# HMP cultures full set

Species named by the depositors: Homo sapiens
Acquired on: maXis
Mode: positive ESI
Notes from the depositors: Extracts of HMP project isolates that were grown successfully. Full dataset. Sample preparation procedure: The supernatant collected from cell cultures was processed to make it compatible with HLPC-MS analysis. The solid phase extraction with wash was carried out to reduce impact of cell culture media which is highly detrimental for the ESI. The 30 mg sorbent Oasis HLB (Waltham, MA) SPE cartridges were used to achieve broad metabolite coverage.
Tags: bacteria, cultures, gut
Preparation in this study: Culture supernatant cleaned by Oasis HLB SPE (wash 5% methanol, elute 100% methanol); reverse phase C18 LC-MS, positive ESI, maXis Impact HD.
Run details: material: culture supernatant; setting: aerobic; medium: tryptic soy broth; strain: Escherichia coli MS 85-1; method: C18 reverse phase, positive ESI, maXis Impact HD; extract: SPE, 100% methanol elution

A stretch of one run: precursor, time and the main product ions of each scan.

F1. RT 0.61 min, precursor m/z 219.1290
86.0957/466
110.0705/1000
111.0671/92
116.0680/107
120.0787/130
156.0754/78
157.1328/94
166.0599/619
175.1151/94
178.1333/166

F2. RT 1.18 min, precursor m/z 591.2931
110.0708/203
129.1019/89
178.1330/143
223.1547/225
251.1508/150
332.1451/398
361.1982/77
424.7156/78
474.2510/107
591.2928/1000

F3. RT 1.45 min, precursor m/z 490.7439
110.0700/110
116.0703/126
129.1010/86
217.1342/53
244.1267/93
245.1267/75
341.1813/78
360.6872/1000
361.1888/480
361.6896/75

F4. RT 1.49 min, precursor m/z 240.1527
83.0618/94
86.0955/868
87.1007/59
110.0699/509
138.0658/57
156.0772/1000
183.1509/68
199.1803/124
235.1211/128
236.1214/82

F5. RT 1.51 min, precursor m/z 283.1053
84.0825/78
110.0689/106
120.0797/113
130.0653/85
144.0482/78
185.0791/89
197.8325/92
217.1526/94
233.9972/85
283.1072/1000

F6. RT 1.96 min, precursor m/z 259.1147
87.0541/89
102.0432/87
110.0705/126
120.0776/105
130.0632/103
136.0814/103
155.0782/105
244.9731/82
250.8224/111
259.1147/1000

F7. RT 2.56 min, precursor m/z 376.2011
86.0910/42
120.0730/361
217.1204/206
229.1413/1000
230.1438/87
245.1141/189
376.2010/290

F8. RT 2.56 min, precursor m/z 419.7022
155.0718/232
183.1379/141
213.0745/133
217.1205/199
230.0996/1000
245.1146/126
252.1194/114
337.2038/373
365.1965/279
399.1803/133

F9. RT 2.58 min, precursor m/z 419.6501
155.0524/281
183.1158/147
213.0483/163
217.0933/295
230.0715/1000
245.0827/128
252.0883/118
337.1621/372
365.1513/277
399.1298/147

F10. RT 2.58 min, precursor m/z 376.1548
86.0805/51
120.0584/344
217.0934/198
229.1124/1000
230.1145/90
245.0837/160
376.1547/261

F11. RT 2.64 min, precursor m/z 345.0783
86.0603/339
110.0249/977
111.0280/87
116.0224/605
165.9915/110
178.0592/287
223.0631/604
229.0601/618
234.0253/104
251.0466/1000

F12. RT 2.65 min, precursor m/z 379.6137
102.0288/446
118.0563/939
143.0821/750
171.0702/496
217.0792/1000
227.0462/642
229.0611/366
245.0680/647
268.0993/584
344.0966/689

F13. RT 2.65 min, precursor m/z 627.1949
120.0503/70
127.0546/119
155.0428/207
217.0792/126
229.0976/445
245.0674/83
286.1042/129
383.1339/1000
384.1373/214
627.1948/766

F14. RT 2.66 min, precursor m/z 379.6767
84.0369/344
102.0465/537
118.0756/1000
143.1048/649
171.0978/506
217.1150/839
227.0839/435
245.1067/893
268.1418/494
344.1516/540

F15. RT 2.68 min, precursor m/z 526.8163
86.0957/74
120.0806/47
127.0861/209
155.0809/198
229.1546/1000
230.1577/89
302.1488/81
376.2213/70
441.7629/77
442.2631/46

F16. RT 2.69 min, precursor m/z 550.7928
136.0753/342
155.0812/246
213.0869/101
217.1339/173
230.1136/1000
231.1160/108
235.1440/180
245.1274/118
337.2227/137
365.2174/211

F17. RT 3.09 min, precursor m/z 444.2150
104.0509/69
136.0766/72
188.0740/196
194.1131/57
199.1456/55
216.0654/81
229.1541/1000
230.1519/103
251.1377/90
313.1202/154

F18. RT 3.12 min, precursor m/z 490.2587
84.0802/107
86.0987/136
120.0818/219
152.0211/91
194.1178/156
229.1546/1000
331.1606/93
374.2035/91
376.1918/87
449.5465/91

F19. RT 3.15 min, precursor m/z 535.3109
180.1014/426
182.1162/138
194.1175/227
237.1968/116
265.1883/255
281.1150/117
293.1862/1000
294.1891/164
321.1811/245
418.2341/102

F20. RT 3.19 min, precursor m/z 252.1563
85.9351/109
107.0464/94
161.0409/102
165.0673/129
178.0664/98
195.1181/148
196.0978/90
207.0863/90
210.0630/129
252.1581/1000

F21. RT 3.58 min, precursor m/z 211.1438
84.9592/71
86.0954/283
98.0577/61
99.9892/71
141.0385/78
156.0985/104
158.9521/68
171.0287/81
183.1511/63
211.1454/1000

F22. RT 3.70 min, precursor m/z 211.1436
84.9607/114
86.0943/200
97.1003/41
98.0630/144
111.0495/44
126.0744/38
146.0249/49
160.0256/45
191.0863/47
211.1451/1000

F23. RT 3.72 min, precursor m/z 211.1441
84.9588/56
86.0963/160
114.0486/35
151.0228/39
169.0587/43
169.9391/41
177.1643/33
188.0153/41
194.8917/47
211.1450/1000

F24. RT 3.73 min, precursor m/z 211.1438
80.9502/105
87.1003/172
123.0822/105
134.9223/82
138.1234/105
149.1089/97
165.1360/90
170.9111/86
183.1525/90
211.1409/1000

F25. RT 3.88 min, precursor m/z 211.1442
84.9589/92
86.0947/120
86.9575/114
113.0771/89
125.9856/101
155.0798/117
181.0520/104
185.1765/101
193.0867/127
211.1461/1000

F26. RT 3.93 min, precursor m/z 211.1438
86.0958/151
98.0605/97
120.9038/57
135.1179/51
138.1292/54
140.9956/82
154.0756/118
165.1111/69
175.0880/66
211.1452/1000

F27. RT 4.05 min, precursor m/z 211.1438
82.0265/71
86.0957/120
111.1175/65
154.0753/51
155.0947/47
175.9558/53
180.9649/59
183.1511/140
185.1612/92
211.1452/1000

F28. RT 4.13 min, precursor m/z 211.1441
86.0975/236
98.0611/75
125.0716/131
127.0847/154
145.9659/92
154.0640/102
164.9847/105
183.1446/75
184.1512/79
211.1451/1000

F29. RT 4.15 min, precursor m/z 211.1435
84.0823/113
86.0993/147
114.0895/125
126.0695/132
137.0753/136
155.1634/128
156.0100/117
168.1394/121
188.9758/125
211.1453/1000

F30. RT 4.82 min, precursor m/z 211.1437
81.9560/128
86.0953/147
123.0812/137
143.9955/147
149.9356/114
154.0777/218
155.1517/161
163.0203/118
187.0756/137
211.1460/1000

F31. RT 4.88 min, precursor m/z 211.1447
84.9616/62
98.0641/62
99.0633/54
136.1023/56
149.9379/68
155.1568/56
178.8705/52
183.1478/56
184.9625/144
211.1451/1000

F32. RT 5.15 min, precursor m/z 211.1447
86.0971/199
146.0247/126
154.0605/149
154.0779/107
163.1622/134
166.1157/199
183.1490/226
184.1484/92
184.9608/123
211.1465/1000

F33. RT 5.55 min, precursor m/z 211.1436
86.0974/51
97.9925/55
111.0738/71
131.9291/55
140.1410/95
166.1212/44
182.9837/46
183.1507/71
185.1648/49
211.1454/1000

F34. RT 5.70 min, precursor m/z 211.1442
86.0950/256
110.0582/106
110.9748/97
131.9309/53
138.1285/79
139.1323/97
151.0858/88
155.1564/115
168.1332/70
211.1459/1000

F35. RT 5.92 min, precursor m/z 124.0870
80.0513/64
83.0642/83
95.0400/86
109.0502/86
124.0881/1000

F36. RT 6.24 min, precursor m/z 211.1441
76.9282/72
86.0954/145
100.0746/105
114.0907/89
155.0755/62
168.0901/66
182.0627/148
183.1493/194
184.1653/102
211.1465/1000

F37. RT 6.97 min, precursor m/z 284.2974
78.9846/448
116.9271/224
161.0619/328
192.8699/448
206.0717/276
217.8827/328
228.8909/362
230.8680/1000
242.1317/362
248.1232/379

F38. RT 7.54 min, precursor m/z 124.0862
123.0902/388
124.0867/1000

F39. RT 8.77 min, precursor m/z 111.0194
78.9986/107
79.9998/151
83.9970/234
88.0042/603
89.0021/278
91.0030/115
93.0429/99
97.0090/1000
98.0015/381
100.0115/115

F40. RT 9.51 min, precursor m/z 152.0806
86.0580/86
95.0579/147
107.0529/108
109.0805/250
110.0666/121
118.9657/103
124.0854/91
133.0754/151
134.0770/155
152.0840/1000

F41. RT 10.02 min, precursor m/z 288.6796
86.0978/206
95.0588/60
110.0712/1000
116.0696/868
161.1056/78
178.1347/248
179.1358/57
223.1553/484
251.1503/277
252.1501/50

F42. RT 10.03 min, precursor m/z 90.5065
77.9979/245
78.9973/499
79.9970/42
82.9971/109
83.9968/69
86.0018/38
87.0037/770
88.0042/1000
89.0004/111
